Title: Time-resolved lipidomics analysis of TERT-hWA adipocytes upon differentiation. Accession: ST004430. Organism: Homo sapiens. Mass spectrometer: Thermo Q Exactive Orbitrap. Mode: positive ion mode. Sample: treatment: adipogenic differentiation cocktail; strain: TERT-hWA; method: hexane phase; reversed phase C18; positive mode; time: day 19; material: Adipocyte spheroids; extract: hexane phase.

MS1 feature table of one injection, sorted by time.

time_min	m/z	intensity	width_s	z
20.10	719.8546	5.8e4	32	-
20.10	293.1734	5.1e4	32	-
20.10	762.8215	4.9e4	27	-
20.14	944.8638	2.5e5	16	1
20.14	874.8744	2.5e5	14	1
20.14	930.8479	2.3e5	19	1
20.14	874.8555	2.0e5	11	-
20.14	916.8337	1.7e5	16	1
20.14	787.6784	1.3e5	11	-
20.14	937.6999	9.7e4	19	-
20.14	990.8720	8.5e4	11	-
20.14	366.2639	7.6e4	54	-
20.14	1015.7140	6.9e4	11	-
20.14	450.3577	6.5e4	38	-
20.14	251.1277	5.8e4	51	-
20.19	886.7846	2.3e5	16	1
20.19	875.7001	1.4e5	11	-
20.19	603.5343	7.4e4	13	-
20.19	773.2758	5.6e4	19	-
20.19	368.2916	5.5e4	22	-
20.24	261.1311	7.9e4	454	-
20.24	385.7752	7.6e4	62	-
20.24	460.3061	6.4e4	38	-
20.24	285.2980	6.3e4	32	-
20.28	979.6681	1.8e5	16	-
20.28	300.2900	1.5e5	1405	-
20.28	853.8095	1.3e5	13	-
20.28	987.8227	1.1e5	13	-
20.28	981.6717	1.1e5	13	-
20.28	462.1468	7.3e4	51	-
20.32	1125.6748	1.6e5	19	1
20.32	863.3559	1.3e5	16	-
20.32	950.8156	1.1e5	48	-
20.32	847.9734	9.0e4	11	-
20.32	1116.6496	8.8e4	16	-
20.32	912.8018	7.7e4	27	-
20.32	384.3468	5.7e4	38	-
20.32	308.2066	5.7e4	43	-
20.32	283.1750	4.8e4	49	-
20.37	1047.6568	2.1e5	16	1
